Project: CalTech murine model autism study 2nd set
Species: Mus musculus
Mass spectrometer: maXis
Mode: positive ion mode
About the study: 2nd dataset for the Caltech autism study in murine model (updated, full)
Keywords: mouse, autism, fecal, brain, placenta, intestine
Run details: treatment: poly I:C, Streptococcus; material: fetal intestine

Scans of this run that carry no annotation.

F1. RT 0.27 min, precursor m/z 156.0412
156.042/999;145.980/20;137.050/37;133.984/90;130.066/25;112.043/48;110.070/73

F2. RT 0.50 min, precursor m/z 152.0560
152.055/999;150.043/67;146.995/76;138.007/62;136.014/59;135.030/86;128.023/116;119.019/76

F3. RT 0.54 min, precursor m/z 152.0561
152.055/999;138.162/40;137.993/62;129.025/71;128.984/102;124.017/87

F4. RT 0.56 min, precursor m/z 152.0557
152.057/999;140.036/100;135.023/41;128.021/83;110.041/72;105.017/138;89.060/103

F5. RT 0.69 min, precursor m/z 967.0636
924.015/50;923.437/62;923.014/308;922.007/999;921.920/57;921.271/65;920.708/53;835.025/108;
789.993/158;686.892/69;677.980/55;659.059/60;509.057/60;481.481/67;433.941/79;426.972/50;
418.077/57;337.949/65;335.010/53;303.952/60;303.341/48;291.067/93;270.091/48;269.089/179;
222.255/67;182.971/48;159.036/100;137.046/184

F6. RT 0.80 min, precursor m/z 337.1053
337.109/999;335.178/204;332.870/64;319.884/47;318.978/81;311.915/72;307.068/85;303.051/98;
278.935/119;261.007/94;136.063/72;87.036/106;84.957/128

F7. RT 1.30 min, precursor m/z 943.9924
943.985/999;888.666/37;887.297/62;880.867/37;869.959/42;852.970/54;845.392/42;832.890/44;
784.375/79;742.956/32;720.495/67;712.662/62;659.194/57;635.691/42;549.818/49;500.005/52;
492.242/67;210.047/37

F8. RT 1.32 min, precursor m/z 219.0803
209.038/491;208.986/328;203.060/393;202.052/573;201.142/229;198.950/507;196.932/360;195.023/328;
177.012/999;175.978/409;162.015/655;145.050/606;118.999/377;116.055/999;101.044/442;85.063/311;
84.960/426

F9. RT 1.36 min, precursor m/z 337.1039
337.107/999;335.164/137;333.287/58;322.152/75;321.232/75;312.998/104;283.000/100;244.942/92;
232.930/62;227.973/75;223.976/100;221.942/112;217.000/104;196.016/137;163.960/83;155.085/137;
136.060/46;133.060/108;82.036/129

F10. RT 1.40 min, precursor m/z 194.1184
194.119/999;165.009/146;162.081/143;150.055/163;135.044/471;128.989/76;120.041/63;118.058/70;
89.056/80

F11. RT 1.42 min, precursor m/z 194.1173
194.116/999;183.014/180;182.944/64;172.051/148;150.051/96;136.047/80;135.043/658;132.024/92;
129.973/120;122.058/96;118.940/76;111.045/104;107.069/116

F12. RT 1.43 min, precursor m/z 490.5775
490.577/287;488.229/46;481.559/47;446.217/58;432.956/36;423.064/56;419.065/31;415.048/102;
406.035/42;387.019/37;386.018/125;368.015/34;348.073/99;307.050/41;306.049/137;288.037/109;
266.084/29;208.075/32;190.057/49;172.955/35;162.065/129;158.051/54;153.050/56;152.057/999;
137.064/36;136.061/476;135.031/50;112.049/103

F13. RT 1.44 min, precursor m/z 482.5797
479.921/37;421.467/27;415.067/28;404.101/42;386.011/76;358.202/24;349.068/27;348.066/43;
330.054/119;318.057/64;306.055/46;305.193/26;289.027/39;288.040/32;265.980/27;250.092/28;
211.108/27;190.064/33;185.091/26;176.993/33;162.068/33;153.056/25;152.056/82;138.038/27;
137.066/54;136.061/999;136.015/29;112.050/45

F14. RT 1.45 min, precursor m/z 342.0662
338.076/67;334.857/63;322.027/60;317.017/43;314.725/73;309.033/45;306.101/99;296.969/60;
288.035/47;286.982/47;270.007/56;261.961/47;260.097/45;241.135/43;227.066/37;223.247/60;
172.956/69;163.048/43;154.944/56;154.051/49;153.057/41;152.056/999;150.067/49;136.061/162;
135.031/174;115.037/52;112.051/467;97.031/164

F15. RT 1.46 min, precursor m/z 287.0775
137.064/104;136.062/752;113.052/87;112.050/999;97.028/131

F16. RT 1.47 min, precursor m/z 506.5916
506.592/171;478.571/86;476.999/37;444.080/73;428.033/43;386.124/36;374.035/40;364.073/46;
349.066/42;338.085/46;334.847/48;330.061/68;312.042/48;244.095/43;237.110/54;234.067/51;
232.097/51;215.042/36;191.014/73;178.062/43;176.995/39;174.038/49;152.056/999;136.061/928;
132.053/39;113.054/60;112.051/741;97.027/90

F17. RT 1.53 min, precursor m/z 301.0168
301.014/495;299.081/33;279.072/27;274.002/33;256.127/27;224.062/39;223.056/401;222.064/178;
221.057/999;219.021/57;204.034/106;186.091/524;185.084/232;184.230/51;184.069/27;177.803/51;
170.072/43;166.070/36;163.035/40;159.074/33;158.061/37;157.069/35;152.055/54;137.058/29;
136.066/134;136.036/25;112.049/86;97.025/27

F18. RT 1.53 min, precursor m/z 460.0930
458.216/62;450.735/70;449.371/62;440.248/64;396.086/73;383.176/81;362.083/73;354.887/109;
348.071/70;330.062/95;329.119/67;326.078/77;325.060/58;321.060/66;313.139/296;299.125/72;
250.092/60;203.074/58;180.085/187;173.056/60;152.057/999;150.077/220;137.068/127;136.062/671;
135.031/107;112.051/324;101.072/85;97.029/103

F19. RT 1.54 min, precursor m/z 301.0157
301.018/347;285.158/36;268.110/35;253.085/48;250.095/60;239.145/36;223.057/393;222.064/155;
221.058/999;220.794/43;219.046/110;219.025/36;206.034/48;205.100/33;204.036/116;202.010/43;
187.085/35;186.092/321;185.084/216;184.815/43;184.069/40;180.022/81;179.044/41;162.099/47;
159.078/128;152.046/38;112.049/93;111.045/41

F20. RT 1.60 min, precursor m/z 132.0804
132.081/999;130.062/50;117.071/100;108.963/66;98.006/82;97.043/42;86.098/113

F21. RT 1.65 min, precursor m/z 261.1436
261.141/999;245.121/24;245.063/28;244.120/107;243.138/25;242.094/28;239.100/29;237.028/30;
229.036/40;221.024/25;218.050/28;217.971/23;201.877/23;199.116/44;198.111/143;198.087/42;
170.115/24;165.015/24;142.049/34;133.103/48;132.103/535;130.048/38;121.082/30;114.021/26;
110.059/26;87.099/25;86.095/564;84.043/132

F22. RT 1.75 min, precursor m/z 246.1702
246.168/999;233.021/82;208.972/56;202.018/45;188.100/64;187.095/125;172.027/40;142.083/69;
123.072/74;114.065/66;85.031/186

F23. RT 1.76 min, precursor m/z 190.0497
190.048/999;183.022/49;167.979/188;163.967/51;163.045/63;162.969/37;162.054/263;160.974/85;
149.002/61;147.066/71;144.003/102;134.090/39;84.960/76

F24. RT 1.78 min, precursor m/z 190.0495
190.052/999;179.028/77;178.999/108;173.044/85;167.973/112;163.060/81;162.178/54;162.055/422;
144.045/97;134.972/85;118.959/128;116.964/58;96.052/105

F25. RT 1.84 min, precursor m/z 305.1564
305.158/999;303.195/132;292.353/159;286.925/89;281.828/101;277.047/66;260.059/70;259.054/93;
256.970/198;251.002/105;235.117/105;232.066/78;226.896/86;226.148/128;207.023/51;205.101/74;
189.072/66;188.981/51;184.099/113;175.117/93;164.046/93;157.135/66;145.062/58;142.996/58;
135.002/62

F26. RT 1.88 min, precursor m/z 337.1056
337.105/999;335.154/63;333.135/126;319.190/91;318.183/150;312.758/162;308.172/71;297.840/130;
295.363/63;294.154/83;292.720/91;292.114/91;288.887/63;279.089/103;271.861/118;245.080/75;
243.112/67;236.017/130;205.095/99;201.050/99;196.062/107;190.029/67;147.024/79;144.009/111;
119.049/91;116.072/166;95.088/118;87.097/91

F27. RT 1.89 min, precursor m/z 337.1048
337.101/999;335.183/189;335.157/161;327.112/94;320.316/70;319.151/91;316.974/63;308.885/126;
299.680/91;288.000/101;278.101/73;277.121/84;261.017/98;260.173/77;245.097/105;230.084/115;
219.077/84;211.115/70;210.068/87;206.076/87;196.005/59;189.032/164;187.114/80;171.113/94;
154.943/59;143.123/119;129.100/136;104.053/87

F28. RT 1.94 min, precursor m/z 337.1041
337.104/999;335.234/127;335.130/156;331.209/111;330.103/131;320.886/82;313.260/127;289.030/90;
281.050/111;280.062/102;268.914/98;261.855/78;252.025/86;249.000/82;223.071/86;215.070/102;
214.051/94;201.127/86;196.032/98;192.115/123;190.948/111;178.992/111;174.134/82;169.055/98;
116.096/111;116.047/131;86.097/98;85.100/78

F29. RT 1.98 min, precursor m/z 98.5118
98.511/999;88.953/47;87.002/236

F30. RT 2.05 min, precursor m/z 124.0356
97.048/999

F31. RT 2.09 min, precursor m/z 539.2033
539.197/252;537.316/78;537.049/137;536.280/96;512.476/78;507.499/132;507.279/78;498.487/100;
484.754/78;455.322/80;420.026/74;416.974/91;413.849/78;409.897/72;378.149/261;377.144/999;
333.130/85;244.091/124;243.088/367;237.097/76;216.084/100;198.067/78;172.087/80;155.081/87;
152.055/72;120.079/115;86.098/76;84.043/178

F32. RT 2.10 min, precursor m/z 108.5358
99.011/295;96.008/619;95.012/342;87.006/999;86.007/333

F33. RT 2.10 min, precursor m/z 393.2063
393.207/999;391.224/54;376.161/62;370.221/90;365.019/64;362.192/64;354.704/56;289.128/104;
272.140/52;263.131/58;245.090/70;240.090/78;229.020/52;226.070/88;210.901/56;203.035/52;
200.100/50;197.103/56;169.095/50;158.091/54;156.085/56;152.041/50;141.077/66;136.075/72;
130.066/64;129.994/64;107.053/52;86.096/86

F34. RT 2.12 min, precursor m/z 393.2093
393.214/999;391.696/91;386.720/72;360.202/88;349.992/75;347.185/75;345.195/85;340.996/69;
336.125/75;334.084/69;324.998/103;322.993/85;321.999/88;317.095/85;263.043/72;249.155/78;
223.097/100;216.091/78;212.964/119;212.098/69;187.034/100;186.930/69;136.060/160;120.077/75;
119.094/135;116.071/150;89.063/97;86.098/194

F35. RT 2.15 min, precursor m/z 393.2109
393.210/999;391.203/128;382.087/65;379.215/82;374.663/72;365.204/51;355.187/79;345.146/58;
342.889/51;326.041/75;320.810/79;233.923/63;204.106/77;201.067/56;200.904/63;200.132/68;
185.094/65;182.064/58;177.134/54;172.993/56;153.062/58;136.055/61;130.052/61;129.102/72;
127.050/63;88.039/54;87.098/54;87.056/56

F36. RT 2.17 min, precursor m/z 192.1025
192.103/999;174.051/53;170.033/59;165.003/61;162.952/50;158.019/44;147.003/46;146.059/341;
134.000/72;109.147/55

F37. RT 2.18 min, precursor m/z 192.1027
192.100/999;178.969/78;177.003/63;152.934/81;148.990/53;148.058/88;147.064/72;146.063/119;
145.097/66;139.974/78;135.039/66;132.044/125

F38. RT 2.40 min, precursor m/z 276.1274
276.128/999;272.030/77;261.110/85;259.116/139;258.116/85;254.076/77;251.048/89;235.879/89;
232.971/85;229.817/74;216.185/108;212.108/77;193.048/89;188.966/101;181.163/85;169.071/182;
168.140/93;164.980/81;157.121/124;154.120/81;152.072/128;140.116/101;117.067/128;109.102/209;
93.070/81;92.060/81;86.006/101;85.097/101

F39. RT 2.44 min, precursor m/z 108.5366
98.512/999;97.513/98;87.009/119;86.956/105

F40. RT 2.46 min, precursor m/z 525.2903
525.287/999;523.788/87;523.312/110;522.763/80;522.276/84;517.553/58;514.751/68;494.939/59;
488.901/63;472.541/56;454.902/70;448.494/56;446.358/58;435.068/66;434.512/73;405.452/63;
402.199/61;394.208/65;368.209/61;289.910/58;287.018/79;257.123/59;223.167/63;183.149/80;
151.070/59;136.061/77;120.080/100;86.096/72

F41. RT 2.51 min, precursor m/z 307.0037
307.005/999;305.156/166;304.947/85;304.236/55;304.194/120;300.161/115;282.030/85;275.993/130;
263.901/105;223.999/130;204.126/110;184.094/146;180.012/105;176.018/65;165.130/156;145.048/85;
131.069/130;108.037/60;87.101/151

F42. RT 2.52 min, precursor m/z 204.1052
204.105/999;201.018/118;198.990/111;190.183/96;189.006/100;187.078/139;185.975/82;184.076/93;
177.059/128;158.099/139;156.017/114;146.999/86;141.071/61;131.068/103;100.114/164;86.989/125;
76.023/93;74.976/100

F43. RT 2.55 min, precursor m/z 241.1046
241.105/999;239.082/125;237.110/77;236.025/84;223.165/74;223.137/67;222.989/80;218.055/112;
210.963/74;204.110/58;203.992/67;191.981/64;184.075/71;178.948/58;152.015/116

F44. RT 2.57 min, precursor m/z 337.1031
337.105/999;335.158/51;332.163/128;329.784/44;317.166/106;295.072/80;294.205/48;293.055/84;
281.051/62;279.042/84;278.982/80;275.119/55;272.071/70;264.139/128;259.086/66;247.129/48;
245.086/70;238.946/73;224.972/80;210.020/88;205.101/77;196.141/91;151.092/113;136.060/95;
135.030/51;121.032/70;120.076/117;110.073/84

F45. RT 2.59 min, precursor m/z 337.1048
337.107/999;335.173/124;333.149/75;307.107/107;304.825/89;302.974/111;288.198/49;271.937/142;
262.012/124;243.041/80;242.175/89;235.118/115;221.975/120;220.972/98;217.970/146;204.126/98;
192.990/115;167.029/111;155.984/124;126.027/89;113.096/89

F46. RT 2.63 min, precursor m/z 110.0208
105.020/278;99.016/486;98.001/361;96.008/999;95.030/319;87.004/389;77.991/361

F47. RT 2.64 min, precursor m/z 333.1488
333.146/999;331.211/128;331.171/222;327.065/109;325.160/101;321.130/86;300.990/140;294.002/113;
262.967/86;262.146/93;260.980/120;230.122/245;229.014/163;223.096/89;212.054/124;201.055/101;
184.139/89;177.077/86;173.090/97;172.127/136;149.059/369;141.077/97;121.104/86;119.087/109;
99.046/86;95.079/82;88.009/124;86.005/89

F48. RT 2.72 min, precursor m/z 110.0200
110.019/579;100.132/579;96.013/999;87.006/539

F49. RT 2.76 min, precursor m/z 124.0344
124.035/999;121.025/428;113.964/517;96.044/589;80.051/321

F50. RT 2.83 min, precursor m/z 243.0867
243.089/999;238.070/111;234.955/67;233.057/92;232.078/67;223.085/78;203.097/58;182.957/111;
178.929/78;172.085/39;170.069/89;156.009/80;154.063/53;123.082/78;105.033/69;87.051/83

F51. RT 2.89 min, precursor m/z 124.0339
124.038/999;114.962/348
